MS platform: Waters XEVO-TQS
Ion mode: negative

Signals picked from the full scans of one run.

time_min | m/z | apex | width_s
5.38 | 164.786 | 4.5e6 | 58
5.38 | 284.182 | 3.3e6 | 63
5.38 | 164.658 | 2.9e6 | 21
5.38 | 284.054 | 2.7e6 | 84
5.38 | 296.282 | 2.7e6 | 29
5.38 | 164.722 | 2.5e6 | 69
5.38 | 477.955 | 2.2e6 | 61
5.38 | 223.493 | 1.6e6 | 13
5.38 | 450.750 | 1.5e6 | 18
5.42 | 216.963 | 1.4e7 | 100
5.42 | 217.027 | 1.4e7 | 95
5.42 | 216.578 | 1.2e7 | 103
5.42 | 217.219 | 9.7e6 | 95
5.42 | 123.875 | 9.2e6 | 79
5.42 | 207.744 | 6.1e6 | 92
5.42 | 200.894 | 4.5e6 | 47
5.42 | 449.789 | 3.2e6 | 42
5.42 | 200.573 | 2.8e6 | 90
5.42 | 283.734 | 2.7e6 | 53
5.42 | 125.348 | 2.7e6 | 40
5.42 | 324.513 | 2.6e6 | 32
5.42 | 222.020 | 2.5e6 | 32
5.42 | 283.862 | 2.3e6 | 45
5.42 | 297.242 | 2.0e6 | 32
5.42 | 339.429 | 1.9e6 | 32
5.47 | 117.153 | 1.3e7 | 100
5.47 | 117.025 | 1.3e7 | 103
5.47 | 255.118 | 1.0e7 | 103
5.47 | 217.283 | 9.5e6 | 92
5.47 | 216.450 | 9.3e6 | 100
5.47 | 283.350 | 8.7e6 | 103
5.47 | 255.374 | 7.5e6 | 100
5.47 | 164.978 | 3.1e6 | 63
5.47 | 165.298 | 2.9e6 | 47
5.47 | 256.078 | 2.4e6 | 40
5.47 | 147.115 | 1.8e6 | 37
5.51 | 254.926 | 8.6e6 | 95
5.51 | 123.427 | 5.0e6 | 79
5.51 | 165.106 | 3.0e6 | 69
5.51 | 298.458 | 2.5e6 | 32
5.55 | 126.116 | 5.4e6 | 140
5.55 | 217.347 | 4.5e6 | 76
5.55 | 165.170 | 3.4e6 | 71
5.55 | 450.045 | 3.3e6 | 82
5.55 | 313.118 | 2.3e6 | 29
5.55 | 120.866 | 2.2e6 | 18
5.55 | 401.523 | 2.1e6 | 18
5.55 | 401.331 | 2.1e6 | 24
5.55 | 326.113 | 1.9e6 | 32
5.55 | 312.030 | 1.5e6 | 18
5.60 | 211.009 | 5.6e6 | 11
5.60 | 211.201 | 5.6e6 | 18
5.60 | 201.278 | 3.7e6 | 26
5.60 | 211.265 | 3.6e6 | 16
5.60 | 256.142 | 3.4e6 | 47
5.60 | 210.625 | 3.3e6 | 26
5.60 | 283.926 | 2.6e6 | 18
5.60 | 255.950 | 2.3e6 | 45
5.60 | 478.595 | 2.1e6 | 32
5.60 | 150.573 | 1.7e6 | 26
5.64 | 210.881 | 6.1e6 | 13
5.64 | 211.073 | 6.1e6 | 13
5.64 | 296.794 | 4.6e6 | 29
5.64 | 211.137 | 4.6e6 | 24
5.64 | 210.945 | 4.6e6 | 16
5.64 | 449.981 | 3.9e6 | 42
5.64 | 210.561 | 3.3e6 | 16
5.64 | 283.798 | 3.3e6 | 24
5.64 | 256.206 | 2.3e6 | 34
5.68 | 282.838 | 7.6e6 | 105
5.68 | 210.753 | 3.7e6 | 24
5.68 | 164.593 | 3.7e6 | 32
5.68 | 303.131 | 3.1e6 | 82
5.68 | 203.198 | 2.9e6 | 84
5.68 | 450.366 | 2.9e6 | 97
5.68 | 449.725 | 2.8e6 | 82
5.68 | 304.092 | 2.6e6 | 42
5.68 | 310.365 | 2.4e6 | 21
5.68 | 310.237 | 2.3e6 | 21
5.68 | 301.147 | 2.3e6 | 37
5.68 | 310.173 | 2.1e6 | 21
5.68 | 150.637 | 1.9e6 | 63
5.73 | 283.990 | 2.8e6 | 61
5.73 | 477.891 | 2.7e6 | 24
5.73 | 165.234 | 2.5e6 | 42
5.73 | 117.345 | 2.4e6 | 63
5.73 | 478.083 | 2.2e6 | 42
5.73 | 178.486 | 2.2e6 | 16
5.73 | 256.334 | 2.1e6 | 24
5.73 | 295.193 | 1.9e6 | 18
5.77 | 116.961 | 1.4e7 | 103
5.77 | 125.924 | 8.2e6 | 76
5.77 | 255.502 | 5.5e6 | 84
5.77 | 165.042 | 3.4e6 | 42
5.77 | 127.781 | 2.0e6 | 26
5.82 | 255.566 | 4.0e6 | 71
5.82 | 200.509 | 2.7e6 | 47
5.82 | 127.845 | 2.5e6 | 42
5.82 | 221.508 | 2.1e6 | 29
5.82 | 478.467 | 2.0e6 | 29
5.86 | 150.701 | 4.0e6 | 26
5.86 | 61.643 | 3.9e6 | 87
5.86 | 450.173 | 3.2e6 | 97
5.86 | 339.493 | 2.5e6 | 42
5.86 | 478.211 | 2.3e6 | 63
5.86 | 125.348 | 2.3e6 | 37
5.86 | 128.037 | 1.9e6 | 29
5.90 | 61.771 | 3.7e6 | 92
5.90 | 225.669 | 2.5e6 | 18
5.90 | 296.218 | 2.0e6 | 50
5.95 | 164.658 | 2.9e6 | 37
5.99 | 117.089 | 1.2e7 | 100
5.99 | 255.246 | 9.2e6 | 103
5.99 | 255.310 | 8.6e6 | 100
5.99 | 282.710 | 7.8e6 | 103
5.99 | 255.630 | 2.8e6 | 69
5.99 | 221.828 | 2.6e6 | 18
5.99 | 478.147 | 2.6e6 | 32
5.99 | 221.764 | 2.3e6 | 42
5.99 | 221.892 | 1.9e6 | 32
5.99 | 174.837 | 1.6e6 | 21
5.99 | 298.778 | 1.5e6 | 16
5.99 | 127.717 | 1.5e6 | 16
6.04 | 62.091 | 4.8e6 | 71
6.04 | 450.109 | 3.7e6 | 100
6.04 | 207.360 | 3.5e6 | 82
6.04 | 201.342 | 3.4e6 | 79
6.04 | 146.923 | 3.0e6 | 18
6.04 | 256.398 | 2.2e6 | 37
6.04 | 450.622 | 2.1e6 | 24
6.04 | 146.859 | 2.0e6 | 26
6.04 | 255.694 | 1.9e6 | 58
6.04 | 94.808 | 1.9e6 | 50
6.04 | 293.209 | 1.7e6 | 24
6.08 | 254.990 | 9.7e6 | 100
6.08 | 114.336 | 4.7e6 | 100
6.08 | 62.155 | 3.7e6 | 63
6.08 | 61.515 | 3.4e6 | 69
6.08 | 449.917 | 3.0e6 | 95
6.08 | 449.853 | 2.8e6 | 53
6.08 | 164.529 | 2.0e6 | 61
6.12 | 204.287 | 4.5e6 | 92
6.12 | 206.335 | 2.8e6 | 61
6.12 | 205.119 | 2.7e6 | 16
6.12 | 207.232 | 1.4e6 | 26
6.17 | 116.769 | 1.2e7 | 103
6.17 | 294.617 | 8.2e6 | 55
6.17 | 294.745 | 6.9e6 | 45
6.17 | 294.681 | 6.7e6 | 45
6.17 | 207.936 | 6.6e6 | 84
6.17 | 294.937 | 6.1e6 | 29
6.17 | 294.489 | 6.1e6 | 87
6.17 | 205.247 | 5.9e6 | 29
6.17 | 61.963 | 5.2e6 | 45
6.17 | 61.899 | 4.6e6 | 61
6.17 | 292.377 | 4.5e6 | 34
6.17 | 295.129 | 3.9e6 | 26
6.17 | 292.249 | 3.8e6 | 34
6.17 | 401.651 | 3.2e6 | 26
6.17 | 151.213 | 2.7e6 | 66
6.17 | 256.206 | 2.4e6 | 29
6.17 | 394.418 | 2.4e6 | 29
6.17 | 401.459 | 2.2e6 | 24
6.17 | 401.587 | 2.1e6 | 18
6.17 | 403.444 | 1.8e6 | 32
6.17 | 403.636 | 1.8e6 | 21
6.17 | 383.535 | 1.7e6 | 13
6.17 | 134.951 | 1.6e6 | 21
6.17 | 206.783 | 1.5e6 | 29
6.21 | 116.833 | 1.4e7 | 100
6.21 | 206.143 | 1.2e7 | 97
6.21 | 283.414 | 7.8e6 | 103
6.21 | 294.297 | 6.1e6 | 37
6.21 | 292.505 | 6.0e6 | 45
6.21 | 125.412 | 5.7e6 | 13
6.21 | 208.000 | 5.6e6 | 84
6.21 | 292.633 | 4.9e6 | 79
6.21 | 292.889 | 4.7e6 | 103
6.21 | 293.017 | 4.4e6 | 79
6.21 | 294.233 | 4.4e6 | 79
6.21 | 296.538 | 3.9e6 | 69
6.21 | 403.380 | 2.5e6 | 21
6.21 | 392.881 | 2.4e6 | 13
6.21 | 477.891 | 2.3e6 | 21
6.21 | 207.296 | 2.2e6 | 26
6.21 | 284.310 | 2.1e6 | 37
6.21 | 394.546 | 2.0e6 | 16
6.21 | 61.451 | 1.4e6 | 21
6.26 | 116.640 | 1.0e7 | 103
6.26 | 205.311 | 9.2e6 | 90
6.26 | 203.262 | 7.6e6 | 95
6.26 | 303.644 | 6.7e6 | 100
6.26 | 303.451 | 6.4e6 | 90
6.26 | 292.697 | 5.7e6 | 32
6.26 | 305.692 | 5.6e6 | 87
6.26 | 294.425 | 5.5e6 | 45
6.26 | 212.225 | 5.3e6 | 16
6.26 | 296.858 | 4.3e6 | 119
6.26 | 301.403 | 4.1e6 | 61
6.26 | 305.500 | 3.9e6 | 21
6.26 | 301.211 | 3.7e6 | 18
6.26 | 450.430 | 3.2e6 | 97
6.26 | 292.184 | 3.1e6 | 79
6.26 | 325.473 | 3.0e6 | 84
6.26 | 401.139 | 1.9e6 | 18
6.26 | 204.863 | 1.6e6 | 26
6.30 | 203.390 | 1.4e7 | 95
6.30 | 205.375 | 1.3e7 | 90
6.30 | 203.326 | 1.1e7 | 90
6.30 | 116.576 | 1.0e7 | 103
6.30 | 206.207 | 8.1e6 | 90
6.30 | 294.553 | 8.0e6 | 42
6.30 | 116.448 | 7.6e6 | 100
6.30 | 292.761 | 6.3e6 | 50
6.30 | 292.441 | 6.1e6 | 37
6.30 | 295.065 | 5.9e6 | 34
6.30 | 207.808 | 5.5e6 | 37
6.30 | 292.825 | 4.9e6 | 47
6.30 | 313.118 | 3.2e6 | 13
6.30 | 310.173 | 2.5e6 | 29
6.30 | 225.605 | 2.2e6 | 32
6.34 | 204.159 | 1.2e7 | 95
6.34 | 117.217 | 8.4e6 | 100
6.34 | 294.873 | 8.0e6 | 55
6.34 | 294.809 | 7.1e6 | 58
6.34 | 294.361 | 6.2e6 | 42
6.34 | 208.064 | 6.0e6 | 82
6.34 | 292.569 | 6.0e6 | 40
6.34 | 207.872 | 5.5e6 | 42
6.34 | 207.616 | 5.4e6 | 34
6.34 | 292.312 | 4.7e6 | 47
6.34 | 296.474 | 4.7e6 | 24
6.34 | 292.953 | 3.9e6 | 105
6.34 | 305.756 | 3.9e6 | 95
6.34 | 478.339 | 3.3e6 | 61
6.34 | 450.494 | 2.9e6 | 18
6.34 | 150.957 | 2.8e6 | 13
6.34 | 478.403 | 2.5e6 | 84
6.34 | 478.467 | 2.0e6 | 16
6.34 | 95.064 | 1.9e6 | 29
6.34 | 381.487 | 1.6e6 | 21
6.39 | 204.223 | 7.4e6 | 100
6.39 | 296.666 | 4.7e6 | 76
6.39 | 294.169 | 4.5e6 | 29
6.39 | 62.219 | 3.8e6 | 76
6.39 | 283.926 | 2.1e6 | 34
6.43 | 255.182 | 9.2e6 | 100
6.43 | 61.835 | 4.9e6 | 50
6.43 | 62.027 | 4.5e6 | 47
6.43 | 293.081 | 3.7e6 | 111
6.43 | 383.215 | 1.4e6 | 21
6.52 | 225.733 | 8.6e6 | 21
6.52 | 126.052 | 8.0e6 | 50
6.52 | 125.860 | 7.4e6 | 129
6.52 | 268.690 | 7.1e6 | 26
6.52 | 225.989 | 6.7e6 | 29
6.52 | 225.477 | 5.2e6 | 42
6.52 | 310.429 | 4.8e6 | 18
6.52 | 297.050 | 4.8e6 | 71
6.52 | 225.925 | 4.8e6 | 47
6.52 | 296.986 | 4.6e6 | 90
6.52 | 305.820 | 4.3e6 | 40
6.52 | 137.000 | 4.1e6 | 26
6.52 | 392.241 | 2.3e6 | 40
6.56 | 324.961 | 1.1e7 | 18
6.56 | 325.153 | 9.8e6 | 26
6.56 | 71.311 | 9.0e6 | 18
6.56 | 325.345 | 8.5e6 | 24
6.56 | 324.897 | 8.2e6 | 26
6.56 | 325.025 | 8.1e6 | 32
6.56 | 325.089 | 8.1e6 | 26
6.56 | 310.749 | 8.0e6 | 40
6.56 | 324.705 | 7.3e6 | 24
6.56 | 324.769 | 6.9e6 | 26
6.56 | 268.882 | 6.9e6 | 18
6.56 | 303.772 | 6.4e6 | 90
6.56 | 390.769 | 6.0e6 | 32
6.56 | 269.010 | 6.0e6 | 16
6.56 | 268.946 | 6.0e6 | 24
6.56 | 125.540 | 5.6e6 | 45
6.56 | 116.064 | 5.2e6 | 16
6.56 | 390.641 | 4.7e6 | 24
6.56 | 131.046 | 4.7e6 | 16
6.56 | 324.577 | 4.5e6 | 66
6.56 | 230.599 | 4.4e6 | 16
6.56 | 268.498 | 4.4e6 | 18
6.56 | 339.237 | 4.3e6 | 32
6.56 | 132.966 | 4.2e6 | 37
6.56 | 390.961 | 4.2e6 | 21
6.56 | 304.092 | 4.2e6 | 42
6.56 | 390.833 | 4.1e6 | 34
6.56 | 133.030 | 4.0e6 | 24
6.56 | 297.114 | 4.0e6 | 45
6.56 | 136.936 | 3.8e6 | 24
6.56 | 132.582 | 3.8e6 | 34
6.56 | 305.884 | 3.8e6 | 58
6.56 | 132.902 | 3.6e6 | 18
6.56 | 390.577 | 3.6e6 | 34
6.56 | 391.025 | 3.3e6 | 34
6.56 | 392.817 | 3.1e6 | 18
6.56 | 312.030 | 2.9e6 | 69
6.56 | 394.610 | 2.2e6 | 24
6.56 | 134.503 | 2.1e6 | 29
6.61 | 310.941 | 9.2e6 | 26
6.61 | 124.003 | 9.1e6 | 32
6.61 | 325.217 | 8.9e6 | 24
6.61 | 123.811 | 8.9e6 | 45
6.61 | 311.070 | 8.8e6 | 26
6.61 | 325.281 | 8.2e6 | 32
6.61 | 230.983 | 7.6e6 | 18
6.61 | 311.326 | 7.5e6 | 24
6.61 | 324.833 | 7.4e6 | 26
6.61 | 325.409 | 7.3e6 | 24
6.61 | 125.732 | 7.1e6 | 26
6.61 | 230.855 | 7.0e6 | 18
6.61 | 231.047 | 6.4e6 | 18
6.61 | 303.387 | 6.4e6 | 26
6.61 | 384.688 | 6.2e6 | 18
6.61 | 325.473 | 6.1e6 | 13
6.61 | 268.818 | 5.8e6 | 18
6.61 | 303.836 | 5.8e6 | 42
6.61 | 268.754 | 5.6e6 | 18
6.61 | 253.646 | 5.5e6 | 18
6.61 | 339.301 | 5.5e6 | 32
6.61 | 338.917 | 5.3e6 | 24
6.61 | 303.964 | 5.3e6 | 97
6.61 | 268.626 | 5.2e6 | 18
6.61 | 301.595 | 5.2e6 | 40
6.61 | 269.138 | 5.0e6 | 18
6.61 | 324.641 | 4.9e6 | 24
6.61 | 311.454 | 4.2e6 | 45
6.61 | 268.562 | 4.2e6 | 18
6.61 | 71.375 | 4.0e6 | 16
6.61 | 268.434 | 3.9e6 | 18
6.61 | 132.774 | 3.8e6 | 24
6.61 | 254.222 | 3.8e6 | 16
6.61 | 324.513 | 3.8e6 | 24
6.61 | 311.582 | 3.6e6 | 29
6.61 | 390.449 | 3.2e6 | 40
6.61 | 311.518 | 3.2e6 | 29
6.61 | 130.598 | 2.7e6 | 16
6.61 | 310.365 | 1.9e6 | 13
6.65 | 224.005 | 8.5e6 | 16
6.65 | 123.683 | 8.4e6 | 47
6.65 | 253.454 | 7.7e6 | 18
6.65 | 215.170 | 7.6e6 | 53
6.65 | 125.988 | 7.2e6 | 148
6.65 | 311.198 | 7.1e6 | 24
6.65 | 269.074 | 6.0e6 | 18
6.65 | 221.572 | 5.6e6 | 37
6.65 | 301.915 | 4.7e6 | 32
6.65 | 338.789 | 4.7e6 | 34
6.65 | 390.897 | 4.6e6 | 24
6.65 | 338.661 | 4.5e6 | 26
6.65 | 193.083 | 4.5e6 | 16
6.65 | 314.142 | 3.7e6 | 90
6.65 | 231.303 | 3.7e6 | 16
6.65 | 390.705 | 3.6e6 | 34
6.65 | 392.625 | 3.1e6 | 16
6.65 | 390.513 | 2.9e6 | 34
6.65 | 197.244 | 2.1e6 | 16
6.69 | 212.545 | 1.3e7 | 34
6.69 | 311.133 | 8.1e6 | 24
6.69 | 221.892 | 7.8e6 | 40
6.69 | 222.020 | 5.3e6 | 42
6.69 | 221.444 | 5.1e6 | 37
6.69 | 226.053 | 4.9e6 | 34
6.69 | 339.365 | 4.7e6 | 32
6.69 | 132.710 | 4.3e6 | 18
6.69 | 125.476 | 4.2e6 | 63
6.69 | 223.237 | 4.1e6 | 47
6.69 | 134.759 | 3.3e6 | 42
6.69 | 297.178 | 3.2e6 | 16
6.69 | 134.887 | 2.9e6 | 37
6.69 | 175.349 | 2.9e6 | 16
6.69 | 338.533 | 2.4e6 | 18
6.74 | 114.400 | 1.4e7 | 116
6.74 | 253.390 | 1.3e7 | 18
6.74 | 175.285 | 1.1e7 | 18
6.74 | 384.495 | 1.0e7 | 16
6.74 | 384.559 | 9.9e6 | 16
6.74 | 174.453 | 9.7e6 | 18
6.74 | 116.128 | 9.4e6 | 11
6.74 | 384.816 | 8.9e6 | 11
6.74 | 70.479 | 8.1e6 | 18
6.74 | 311.005 | 8.0e6 | 32
6.74 | 230.663 | 7.9e6 | 8
6.74 | 115.936 | 7.8e6 | 18
6.74 | 384.880 | 7.7e6 | 18
6.74 | 231.111 | 7.2e6 | 18
6.74 | 230.919 | 7.1e6 | 18
6.74 | 384.623 | 7.1e6 | 16
6.74 | 174.389 | 7.0e6 | 11
6.74 | 384.944 | 6.8e6 | 18
6.74 | 116.192 | 6.7e6 | 18
6.74 | 301.787 | 6.7e6 | 13
6.74 | 230.727 | 6.4e6 | 18
6.74 | 130.790 | 6.4e6 | 13
6.74 | 384.367 | 6.3e6 | 16
6.74 | 385.200 | 6.1e6 | 16
